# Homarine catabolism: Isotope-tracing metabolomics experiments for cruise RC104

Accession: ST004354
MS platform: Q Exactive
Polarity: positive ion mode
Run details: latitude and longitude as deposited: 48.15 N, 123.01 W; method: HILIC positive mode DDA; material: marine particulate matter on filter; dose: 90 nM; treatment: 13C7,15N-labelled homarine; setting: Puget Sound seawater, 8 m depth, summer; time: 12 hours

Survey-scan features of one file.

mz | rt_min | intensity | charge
93.0577 | 8.48 | 8.7e3 | -
179.0538 | 8.48 | 8.3e3 | -
220.9194 | 8.48 | 7.9e3 | -
261.9459 | 8.48 | 7.8e3 | -
87.0558 | 8.48 | 7.3e3 | -
140.0818 | 8.48 | 6.8e3 | -
156.9906 | 8.50 | 2.5e4 | -
241.0186 | 8.50 | 1.1e4 | -
133.0760 | 8.50 | 1.0e4 | -
265.0493 | 8.50 | 8.0e3 | -
238.9879 | 8.50 | 7.9e3 | -
143.0665 | 8.50 | 7.4e3 | -
222.9525 | 8.50 | 6.8e3 | -
183.0284 | 8.53 | 3.9e4 | -
182.0314 | 8.53 | 3.6e4 | -
165.0639 | 8.53 | 2.1e4 | -
157.0284 | 8.53 | 1.9e4 | -
231.9827 | 8.53 | 1.1e4 | -
180.1113 | 8.53 | 1.1e4 | -
239.9846 | 8.53 | 1.1e4 | -
200.0421 | 8.53 | 7.9e3 | -
271.0079 | 8.53 | 7.7e3 | -
240.9979 | 8.53 | 7.5e3 | -
227.0180 | 8.53 | 7.5e3 | -
172.1807 | 8.53 | 7.3e3 | -
437.9962 | 8.53 | 6.7e3 | -
174.1124 | 8.55 | 3.2e4 | -
140.0155 | 8.55 | 6.9e3 | -
259.1690 | 8.55 | 6.8e3 | -
244.0926 | 8.57 | 4.4e4 | 1
176.1280 | 8.57 | 3.4e4 | -
317.1340 | 8.57 | 2.6e4 | -
82.0657 | 8.57 | 8.2e3 | -
159.0764 | 8.59 | 1.5e4 | -
94.0530 | 8.59 | 9.9e3 | -
236.1603 | 8.59 | 9.5e3 | -
396.9696 | 8.59 | 8.2e3 | -
261.1432 | 8.59 | 7.0e3 | -
178.1174 | 8.61 | 4.0e4 | -
204.0866 | 8.61 | 1.3e4 | -
171.1854 | 8.61 | 8.6e3 | -
101.0794 | 8.61 | 7.4e3 | -
173.1284 | 8.61 | 7.3e3 | -
179.1146 | 8.64 | 3.2e4 | -
162.0945 | 8.64 | 2.8e4 | -
100.0397 | 8.64 | 2.7e4 | -
165.0638 | 8.64 | 2.6e4 | -
226.9461 | 8.64 | 2.1e4 | -
231.1449 | 8.64 | 1.6e4 | -
244.1177 | 8.64 | 1.5e4 | -
224.9483 | 8.64 | 1.5e4 | -
121.0398 | 8.64 | 1.2e4 | -
189.1597 | 8.64 | 1.1e4 | -
330.9256 | 8.64 | 6.7e3 | -
144.0784 | 8.66 | 3.2e4 | -
157.0971 | 8.66 | 2.5e4 | -
84.0579 | 8.66 | 2.2e4 | -
185.9197 | 8.66 | 1.0e4 | -
149.9711 | 8.66 | 9.4e3 | -
126.8953 | 8.68 | 3.0e4 | -
124.8974 | 8.68 | 2.8e4 | -
215.0889 | 8.68 | 1.4e4 | -
123.0489 | 8.68 | 1.2e4 | -
83.0657 | 8.68 | 1.0e4 | -
186.1852 | 8.68 | 9.2e3 | -
157.1699 | 8.68 | 8.7e3 | -
137.1072 | 8.68 | 8.5e3 | -
145.0971 | 8.68 | 7.6e3 | -
186.1964 | 8.68 | 7.5e3 | -
471.3537 | 8.70 | 1.8e4 | -
179.1043 | 8.70 | 1.2e4 | -
102.0553 | 8.70 | 1.2e4 | -
84.0813 | 8.70 | 1.1e4 | -
163.0753 | 8.70 | 9.3e3 | -
88.0398 | 8.70 | 9.0e3 | -
167.9217 | 8.70 | 8.3e3 | -
252.1438 | 8.70 | 7.1e3 | -
102.0917 | 8.73 | 3.7e4 | -
243.9578 | 8.73 | 2.9e4 | -
145.0720 | 8.73 | 2.7e4 | -
445.7362 | 8.73 | 1.2e4 | -
229.9778 | 8.75 | 2.9e4 | -
285.9042 | 8.75 | 2.8e4 | -
159.1572 | 8.75 | 2.6e4 | -
281.9083 | 8.75 | 2.3e4 | -
301.9881 | 8.75 | 9.3e3 | -
83.0560 | 8.75 | 9.2e3 | -
185.0920 | 8.75 | 8.4e3 | -
206.1386 | 8.75 | 7.5e3 | -
275.1751 | 8.75 | 7.4e3 | -
288.8617 | 8.77 | 2.4e4 | -
399.7543 | 8.77 | 2.0e4 | -
170.1174 | 8.77 | 1.8e4 | -
159.0651 | 8.77 | 1.5e4 | -
114.9868 | 8.77 | 1.4e4 | -
246.9925 | 8.77 | 1.4e4 | -
443.7385 | 8.77 | 1.3e4 | -
200.9334 | 8.77 | 1.3e4 | -
341.8303 | 8.77 | 1.3e4 | -
202.9313 | 8.77 | 1.2e4 | -
346.7857 | 8.77 | 9.6e3 | -
402.7118 | 8.77 | 8.2e3 | -
304.8393 | 8.77 | 6.9e3 | -
185.9566 | 8.77 | 6.8e3 | -
241.9598 | 8.80 | 3.2e4 | -
176.0916 | 8.80 | 2.1e4 | -
395.7585 | 8.80 | 1.9e4 | -
339.8324 | 8.80 | 1.2e4 | -
336.3257 | 8.80 | 1.2e4 | -
344.7877 | 8.80 | 1.0e4 | -
310.8896 | 8.80 | 8.9e3 | -
438.7829 | 8.80 | 8.9e3 | -
312.8874 | 8.80 | 8.3e3 | -
298.8059 | 8.80 | 7.6e3 | -
179.0735 | 8.80 | 7.6e3 | -
472.6810 | 8.80 | 7.4e3 | -
401.7521 | 8.80 | 6.8e3 | -
397.7565 | 8.82 | 3.0e4 | -
116.9847 | 8.82 | 1.5e4 | -
467.7259 | 8.82 | 1.1e4 | -
242.8799 | 8.82 | 1.1e4 | -
153.0406 | 8.82 | 1.0e4 | -
448.6938 | 8.82 | 9.4e3 | -
440.7808 | 8.82 | 8.0e3 | -
197.1284 | 8.82 | 7.8e3 | -
127.0866 | 8.82 | 7.2e3 | -
299.8838 | 8.84 | 1.5e4 | -
143.0107 | 8.84 | 1.4e4 | -
183.0624 | 8.84 | 9.8e3 | -
228.0799 | 8.84 | 9.1e3 | -
190.0498 | 8.84 | 9.0e3 | -
427.7856 | 8.84 | 8.9e3 | -
170.0646 | 8.84 | 7.5e3 | -
153.0536 | 8.86 | 3.6e4 | 1
167.0677 | 8.86 | 3.5e4 | -
228.9808 | 8.86 | 2.4e4 | -
248.9904 | 8.86 | 1.4e4 | -
425.7877 | 8.86 | 8.8e3 | -
110.0351 | 8.86 | 8.8e3 | -
174.0386 | 8.89 | 3.2e4 | -
95.0494 | 8.89 | 2.0e4 | -
135.0301 | 8.89 | 1.8e4 | -
340.1225 | 8.89 | 8.0e3 | -
197.1145 | 8.91 | 3.9e4 | -
149.1171 | 8.91 | 9.3e3 | -
441.7405 | 8.91 | 9.0e3 | -
182.0236 | 8.93 | 4.1e4 | -
188.1280 | 8.93 | 1.2e4 | -
121.0233 | 8.93 | 1.1e4 | -
184.0443 | 8.93 | 1.1e4 | -
192.1747 | 8.93 | 8.4e3 | -
123.0553 | 8.93 | 7.9e3 | -
166.0709 | 8.95 | 3.0e4 | -
140.0375 | 8.95 | 2.0e4 | -
60.0581 | 8.95 | 1.3e4 | -
226.9857 | 8.95 | 1.2e4 | -
299.1599 | 8.95 | 1.1e4 | -
169.0722 | 8.95 | 9.3e3 | -
224.1643 | 8.95 | 7.6e3 | -
297.8859 | 8.95 | 7.5e3 | -
345.8884 | 8.95 | 6.7e3 | -
122.0313 | 8.98 | 2.9e4 | -
238.0933 | 9.00 | 9.9e3 | -
179.0848 | 9.00 | 8.3e3 | -
147.9731 | 9.00 | 7.6e3 | -
173.1284 | 9.00 | 7.4e3 | -
62.9824 | 9.00 | 6.7e3 | -
167.0494 | 9.02 | 1.8e4 | -
290.8596 | 9.02 | 1.5e4 | -
185.0770 | 9.02 | 9.5e3 | -
442.1916 | 9.02 | 7.6e3 | -
318.1118 | 9.05 | 4.5e4 | -
159.0303 | 9.05 | 1.2e4 | -
186.0423 | 9.05 | 1.2e4 | -
144.1382 | 9.05 | 1.2e4 | -
83.5364 | 9.05 | 6.7e3 | -
112.0620 | 9.07 | 2.1e4 | -
96.0448 | 9.07 | 1.1e4 | -
201.1960 | 9.07 | 1.0e4 | -
236.0738 | 9.07 | 8.1e3 | -
320.1092 | 9.07 | 7.1e3 | -
216.0963 | 9.09 | 1.6e4 | -
314.0008 | 9.09 | 1.1e4 | -
123.0316 | 9.09 | 9.8e3 | -
144.0785 | 9.09 | 8.0e3 | -
179.0636 | 9.09 | 7.8e3 | -
112.0997 | 9.09 | 7.6e3 | -
273.1265 | 9.09 | 6.7e3 | -
95.0495 | 9.12 | 2.9e4 | -
137.1073 | 9.12 | 8.1e3 | -
272.1425 | 9.12 | 7.9e3 | -
117.1024 | 9.12 | 7.7e3 | -
184.9558 | 9.14 | 4.4e4 | -
204.9644 | 9.14 | 1.9e4 | -
283.9727 | 9.14 | 1.5e4 | -
286.8637 | 9.14 | 1.4e4 | -
89.0602 | 9.14 | 8.0e3 | -
130.0863 | 9.16 | 4.2e4 | -
349.8839 | 9.16 | 1.1e4 | -
169.0606 | 9.16 | 9.6e3 | -
287.8275 | 9.16 | 7.7e3 | -
102.5358 | 9.16 | 6.8e3 | -
228.1341 | 9.19 | 3.8e4 | -
161.0960 | 9.19 | 2.6e4 | -
244.9441 | 9.19 | 2.2e4 | -
202.9663 | 9.19 | 1.8e4 | -
358.2696 | 9.19 | 1.8e4 | -
97.0400 | 9.19 | 1.3e4 | -
101.0255 | 9.19 | 1.1e4 | -
226.1072 | 9.19 | 1.0e4 | -
184.0567 | 9.19 | 8.6e3 | -
168.0654 | 9.19 | 8.0e3 | -
436.3418 | 9.19 | 7.1e3 | -
217.1069 | 9.19 | 6.8e3 | -
199.0058 | 9.19 | 6.8e3 | -
285.9706 | 9.21 | 1.8e4 | -
347.8861 | 9.21 | 1.3e4 | -
313.1431 | 9.21 | 1.1e4 | -
154.1338 | 9.21 | 9.8e3 | -
181.1626 | 9.21 | 7.7e3 | -
324.2165 | 9.21 | 7.6e3 | -
143.0301 | 9.23 | 1.1e4 | -
140.9970 | 9.23 | 1.1e4 | -
118.0351 | 9.23 | 9.7e3 | -
375.8793 | 9.23 | 9.7e3 | -
183.9218 | 9.23 | 9.5e3 | -
298.1493 | 9.23 | 9.3e3 | -
393.8053 | 9.23 | 8.4e3 | -
302.9345 | 9.23 | 8.1e3 | -
180.0728 | 9.23 | 7.7e3 | -
153.0506 | 9.23 | 7.6e3 | -
154.0862 | 9.23 | 7.0e3 | -
345.8883 | 9.23 | 7.0e3 | -
137.9801 | 9.23 | 6.9e3 | -
173.0470 | 9.26 | 3.7e4 | -
197.0395 | 9.26 | 3.3e4 | -
198.1236 | 9.26 | 2.5e4 | -
242.9463 | 9.26 | 1.8e4 | -
123.0072 | 9.26 | 9.0e3 | -
123.0553 | 9.26 | 8.0e3 | -
258.9239 | 9.26 | 7.6e3 | -
158.1651 | 9.28 | 1.9e4 | -
125.0197 | 9.28 | 1.4e4 | -
286.9360 | 9.28 | 9.8e3 | -
176.1279 | 9.28 | 9.8e3 | -
221.0232 | 9.28 | 9.4e3 | -
288.9338 | 9.28 | 8.8e3 | -
260.9216 | 9.28 | 8.4e3 | -
199.0375 | 9.30 | 3.6e4 | -
241.0187 | 9.30 | 1.2e4 | -
68.0502 | 9.30 | 1.1e4 | -
242.2225 | 9.30 | 1.0e4 | -
237.9871 | 9.30 | 9.3e3 | -
350.8493 | 9.30 | 9.2e3 | -
261.0388 | 9.30 | 8.8e3 | -
289.1755 | 9.30 | 7.8e3 | -
349.7432 | 9.30 | 7.5e3 | -
215.0891 | 9.33 | 1.8e4 | -
160.1332 | 9.33 | 9.5e3 | -
140.0042 | 9.33 | 9.1e3 | -
156.0785 | 9.35 | 2.4e4 | -
109.0763 | 9.35 | 1.8e4 | -
110.0841 | 9.35 | 1.4e4 | -
102.0223 | 9.35 | 1.2e4 | -
172.1524 | 9.35 | 1.1e4 | -
396.9696 | 9.35 | 1.1e4 | -
120.0657 | 9.35 | 1.0e4 | -
227.0180 | 9.35 | 7.4e3 | -
98.9951 | 9.35 | 7.4e3 | -
171.0490 | 9.37 | 4.2e4 | -
225.0205 | 9.37 | 2.5e4 | -
83.0151 | 9.37 | 1.8e4 | -
164.0916 | 9.37 | 1.4e4 | -
166.0498 | 9.37 | 1.3e4 | -
332.9235 | 9.37 | 1.1e4 | -
201.0388 | 9.37 | 1.0e4 | -
224.0949 | 9.37 | 9.8e3 | -
142.1226 | 9.37 | 9.3e3 | -
192.1747 | 9.37 | 6.9e3 | -
129.1387 | 9.37 | 6.8e3 | -
239.0212 | 9.40 | 2.9e4 | -
392.2872 | 9.40 | 1.1e4 | -
117.0661 | 9.40 | 9.6e3 | -
213.0938 | 9.40 | 8.6e3 | -
130.1339 | 9.40 | 6.9e3 | -
165.0639 | 9.42 | 2.6e4 | -
84.0118 | 9.42 | 2.1e4 | -
116.0021 | 9.42 | 1.7e4 | -
91.0421 | 9.42 | 1.4e4 | -
115.0602 | 9.42 | 1.1e4 | -
216.0716 | 9.42 | 1.0e4 | -
138.0274 | 9.42 | 9.0e3 | -
226.0213 | 9.42 | 8.7e3 | -
320.1090 | 9.42 | 8.1e3 | -
199.1692 | 9.42 | 7.9e3 | -
112.0953 | 9.42 | 7.8e3 | -
182.1175 | 9.42 | 7.1e3 | -
124.0376 | 9.45 | 3.1e4 | -
125.0445 | 9.45 | 2.9e4 | -
117.1137 | 9.45 | 8.8e3 | -
74.5312 | 9.45 | 7.6e3 | -
196.0968 | 9.47 | 1.3e4 | -
126.0774 | 9.47 | 9.1e3 | -
71.0691 | 9.49 | 2.0e4 | -
240.1089 | 9.49 | 1.7e4 | -
220.0930 | 9.49 | 1.5e4 | -
260.9905 | 9.49 | 1.0e4 | -
437.9963 | 9.49 | 1.0e4 | -
214.9744 | 9.49 | 9.9e3 | -
270.1480 | 9.49 | 8.9e3 | -
259.0327 | 9.49 | 7.7e3 | -
157.0971 | 9.49 | 7.6e3 | -
140.0668 | 9.49 | 7.0e3 | -
109.1014 | 9.49 | 6.8e3 | -
139.9724 | 9.49 | 6.7e3 | -
126.0413 | 9.51 | 2.4e4 | -
176.1281 | 9.51 | 1.5e4 | -
153.0901 | 9.51 | 1.2e4 | -
80.9484 | 9.51 | 1.0e4 | -
258.9926 | 9.51 | 9.6e3 | -
303.9363 | 9.51 | 9.0e3 | -
301.9386 | 9.51 | 8.2e3 | -
121.0875 | 9.54 | 3.5e4 | -
198.9969 | 9.54 | 2.5e4 | -
121.0812 | 9.54 | 2.3e4 | -
192.1229 | 9.54 | 1.9e4 | -
114.0552 | 9.54 | 1.3e4 | -
252.1439 | 9.54 | 1.2e4 | -
75.0762 | 9.54 | 9.6e3 | -
117.0678 | 9.56 | 4.3e4 | -
245.0589 | 9.56 | 9.4e3 | -
242.9144 | 9.56 | 8.3e3 | -
315.1546 | 9.56 | 8.2e3 | -
284.0986 | 9.58 | 2.3e4 | -
237.9589 | 9.58 | 2.3e4 | -
156.1018 | 9.58 | 2.1e4 | -
240.0226 | 9.58 | 1.5e4 | -
200.9942 | 9.58 | 1.5e4 | -
196.9325 | 9.58 | 7.8e3 | -
120.0779 | 9.58 | 7.1e3 | -
114.1109 | 9.58 | 7.0e3 | -
95.0495 | 9.61 | 2.4e4 | -
263.1600 | 9.61 | 1.1e4 | -
244.9122 | 9.61 | 1.1e4 | -
148.0392 | 9.61 | 6.9e3 | -
115.0601 | 9.63 | 1.2e4 | -
215.0430 | 9.63 | 9.9e3 | -
113.0712 | 9.63 | 8.8e3 | -
251.9332 | 9.63 | 8.6e3 | -
239.9567 | 9.66 | 3.1e4 | -
263.9097 | 9.66 | 1.0e4 | -
180.0729 | 9.66 | 9.2e3 | -
201.0868 | 9.66 | 8.8e3 | -
227.9333 | 9.66 | 6.8e3 | -
203.0431 | 9.68 | 1.7e4 | -
286.9763 | 9.68 | 8.3e3 | -
176.0916 | 9.68 | 6.9e3 | -
241.9540 | 9.70 | 1.2e4 | -
73.0848 | 9.70 | 1.1e4 | -
104.1073 | 9.70 | 1.0e4 | -
536.1653 | 9.70 | 7.6e3 | -
208.1695 | 9.70 | 7.1e3 | -
800.9654 | 9.72 | 7.2e3 | -
157.1699 | 9.72 | 7.1e3 | -
576.0318 | 9.72 | 7.1e3 | -
333.8790 | 9.75 | 1.3e4 | -
292.8874 | 9.75 | 9.2e3 | -
296.8818 | 9.75 | 7.3e3 | -
183.1604 | 9.77 | 9.9e3 | -
152.0739 | 9.80 | 2.1e4 | -
160.0177 | 9.80 | 1.0e4 | -
195.1216 | 9.80 | 1.0e4 | -
182.0940 | 9.82 | 3.8e4 | -
170.0480 | 9.82 | 3.4e4 | -
109.0813 | 9.82 | 7.7e3 | -
112.0508 | 9.82 | 7.5e3 | -
303.1547 | 9.84 | 4.3e4 | 1
115.5573 | 9.84 | 2.1e4 | -
335.8763 | 9.84 | 1.1e4 | -
89.0602 | 9.84 | 8.9e3 | -
77.0392 | 9.84 | 8.1e3 | -
132.1290 | 9.86 | 1.6e4 | -
127.0502 | 9.86 | 1.5e4 | -
303.9028 | 9.86 | 9.5e3 | -
112.0952 | 9.86 | 9.0e3 | -
141.1134 | 9.86 | 8.8e3 | -
218.1497 | 9.86 | 8.5e3 | -
98.9845 | 9.89 | 2.9e4 | -
132.1817 | 9.89 | 1.6e4 | -
157.9384 | 9.89 | 7.9e3 | -
74.0327 | 9.89 | 7.4e3 | -
383.9967 | 9.89 | 7.3e3 | -
131.7100 | 9.91 | 3.2e4 | -
294.8847 | 9.91 | 1.3e4 | -
267.9264 | 9.91 | 8.9e3 | -
277.0891 | 9.91 | 8.5e3 | -
250.9064 | 9.91 | 7.5e3 | -
137.0512 | 9.93 | 3.8e4 | -
95.0494 | 9.93 | 2.9e4 | -
255.1071 | 9.93 | 2.0e4 | -
